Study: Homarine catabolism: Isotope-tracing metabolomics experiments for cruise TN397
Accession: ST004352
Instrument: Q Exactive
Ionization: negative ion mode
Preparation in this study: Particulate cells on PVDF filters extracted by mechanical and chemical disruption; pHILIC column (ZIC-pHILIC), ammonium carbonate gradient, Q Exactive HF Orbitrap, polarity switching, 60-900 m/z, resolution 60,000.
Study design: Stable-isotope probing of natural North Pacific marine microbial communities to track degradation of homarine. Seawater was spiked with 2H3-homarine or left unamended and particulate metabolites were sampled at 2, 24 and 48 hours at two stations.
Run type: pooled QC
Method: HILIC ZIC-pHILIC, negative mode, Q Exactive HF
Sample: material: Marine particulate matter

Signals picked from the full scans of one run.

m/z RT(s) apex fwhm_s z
91.039 197 8.0e4 50 -
237.089 198 4.7e4 14 -
230.105 198 4.6e4 7 -
239.113 199 5.0e4 22 -
226.968 199 4.0e4 6 -
192.913 200 8.4e4 10 -
82.960 200 6.9e4 24 -
61.006 200 6.8e4 9 -
115.014 201 5.4e4 13 -
117.055 201 4.6e4 7 -
113.023 201 4.3e4 15 -
61.115 203 2.2e5 42 -
115.006 203 4.7e4 21 -
66.017 204 7.4e4 9 -
116.933 204 6.0e4 42 -
151.062 205 1.4e5 42 -
139.937 205 7.3e4 42 -
242.105 205 4.3e4 6 -
239.140 206 6.4e4 39 -
112.985 206 3.7e4 5 -
119.024 207 3.1e5 4 -
158.047 207 2.1e5 5 -
146.035 207 2.0e5 14 -
120.019 207 1.8e5 9 -
152.046 207 1.7e5 7 -
164.046 207 1.6e5 5 -
188.057 207 1.6e5 5 -
166.062 207 1.5e5 7 -
117.020 207 1.5e5 6 -
137.046 207 1.3e5 6 -
93.019 207 1.3e5 5 -
178.062 207 1.1e5 8 -
119.035 207 1.0e5 7 -
150.030 207 9.5e4 14 -
196.062 207 8.9e4 10 -
126.030 207 8.8e4 11 -
112.051 207 8.4e4 9 -
218.104 207 8.2e4 8 -
151.050 207 7.9e4 23 -
154.061 207 7.7e4 10 -
158.035 207 7.4e4 7 -
193.073 207 7.4e4 13 -
96.019 207 7.1e4 11 -
230.105 207 7.0e4 10 -
108.044 207 6.4e4 16 -
110.071 207 6.4e4 8 -
135.019 207 6.2e4 5 -
131.060 207 5.7e4 5 -
147.056 207 5.6e4 7 -
178.027 207 5.5e4 19 -
178.073 207 4.9e4 6 -
249.098 207 4.4e4 7 -
107.060 207 3.8e4 12 -
160.972 208 6.8e4 16 -
96.976 209 1.8e5 55 -
61.027 209 1.1e5 43 -
61.036 210 1.1e5 49 -
176.094 210 5.5e4 9 -
201.089 210 4.4e4 11 -
122.024 211 3.8e5 19 -
110.975 212 2.4e5 16 -
109.941 212 5.3e4 14 -
293.176 212 5.3e4 16 -
115.003 212 6.6e4 14 -
96.909 212 6.2e4 15 -
82.953 213 3.9e5 10 -
114.055 213 5.1e4 14 -
61.005 214 7.4e4 6 -
82.960 215 5.4e4 10 -
123.027 215 4.8e4 8 -
227.202 215 3.7e4 8 -
84.950 216 1.6e5 9 -
99.044 216 4.9e4 14 -
169.051 217 7.0e4 29 -
122.035 218 4.7e5 4 -
94.040 218 1.4e5 8 -
284.268 218 1.4e5 125 -
176.082 218 8.7e4 9 -
97.003 218 8.7e4 21 -
146.054 218 8.4e4 38 -
124.059 218 7.2e4 25 -
85.003 218 6.9e4 24 -
124.013 218 6.4e4 7 -
217.119 218 6.0e4 9 -
149.054 218 5.2e4 12 -
74.993 219 8.6e4 84 -
108.044 219 6.2e4 19 -
101.023 220 8.7e4 172 -
96.984 220 6.1e4 43 -
336.327 220 5.5e4 19 -
226.964 220 5.1e4 10 -
172.051 220 3.6e4 7 -
179.057 221 1.4e5 5 -
112.051 221 1.0e5 18 -
126.066 221 7.1e4 13 -
119.048 221 7.1e4 15 -
68.024 221 6.8e4 15 -
170.046 221 6.0e4 6 -
129.030 221 4.7e4 7 -
149.082 222 8.9e4 14 -
132.019 222 4.5e4 7 -
103.039 223 2.6e5 25 -
135.030 223 1.4e5 11 -
94.040 223 1.2e5 13 -
107.060 223 4.9e4 12 -
79.029 223 1.3e5 15 -
137.054 223 6.9e4 15 -
61.027 224 1.2e5 22 -
170.996 224 1.0e5 33 -
187.108 224 8.7e4 9 -
180.077 224 5.1e4 14 -
126.055 224 4.5e4 7 -
134.046 225 1.2e5 22 -
155.001 225 9.2e4 16 -
248.901 225 5.3e4 7 -
164.057 225 4.7e4 15 -
151.039 225 4.5e4 6 -
144.975 225 4.4e4 11 -
139.006 226 8.1e4 14 -
218.105 226 5.8e4 14 -
137.071 226 5.5e4 19 -
183.067 227 1.1e5 16 -
158.072 227 9.5e4 24 -
203.093 227 8.5e4 38 -
211.073 227 6.8e4 14 -
200.057 227 5.1e4 32 -
160.062 228 1.8e5 16 -
117.020 228 1.4e5 9 -
213.089 228 1.3e5 26 -
184.062 228 1.3e5 19 -
210.078 228 1.2e5 15 -
122.071 228 1.1e5 16 -
164.082 228 1.1e5 24 -
156.056 228 1.0e5 19 -
93.028 228 1.0e5 8 -
174.067 228 9.9e4 11 -
117.045 228 9.9e4 18 -
119.035 228 9.1e4 16 -
171.138 228 8.7e4 35 -
155.035 228 8.5e4 17 -
125.071 228 8.2e4 32 -
196.062 228 6.6e4 23 -
201.089 228 6.5e4 10 -
99.055 228 6.1e4 49 -
139.062 228 5.7e4 8 -
115.039 229 3.6e5 26 -
87.008 229 2.6e5 39 -
61.115 229 2.5e5 22 -
111.008 229 7.4e4 24 -
131.043 230 6.7e4 28 -
239.113 230 5.5e4 34 -
187.108 232 6.5e4 21 -
129.018 233 1.5e5 52 -
228.089 233 6.8e4 13 -
110.071 233 6.5e4 19 -
199.062 233 6.1e4 8 -
108.032 233 5.5e4 9 -
115.003 233 4.8e4 29 -
132.019 233 4.6e4 6 -
207.087 233 4.1e4 9 -
82.048 233 4.0e4 5 -
95.975 233 7.9e4 76 -
96.909 233 4.1e4 8 -
99.008 233 4.0e4 13 -
248.766 234 8.0e4 18 -
293.177 234 5.6e4 15 -
115.014 234 5.4e4 12 -
105.982 234 4.8e4 15 -
215.093 235 8.5e4 7 -
174.937 235 3.6e4 7 -
207.066 236 3.3e5 6 -
211.097 236 1.0e5 5 -
90.970 236 7.6e4 44 -
97.028 236 4.7e4 10 -
173.083 238 2.9e5 5 -
161.046 238 1.9e5 5 -
150.030 238 8.5e4 24 -
163.076 238 7.4e4 4 -
159.031 238 4.6e4 5 -
137.054 238 3.9e4 9 -
98.024 239 3.6e5 17 -
98.035 239 1.9e5 5 -
96.008 239 1.6e5 5 -
112.051 239 1.6e5 4 -
94.004 239 1.5e5 6 -
140.046 239 1.4e5 13 -
72.992 239 1.3e5 48 -
185.083 239 1.3e5 5 -
119.035 239 1.1e5 18 -
100.003 239 9.8e4 81 -
117.019 239 9.0e4 22 -
132.019 239 7.6e4 9 -
199.073 239 7.5e4 11 -
143.035 239 6.7e4 33 -
115.006 239 5.0e4 17 -
129.030 240 5.0e4 11 -
210.059 242 1.6e5 26 -
214.080 242 1.2e5 15 -
109.941 242 7.0e4 41 -
228.070 242 7.0e4 20 -
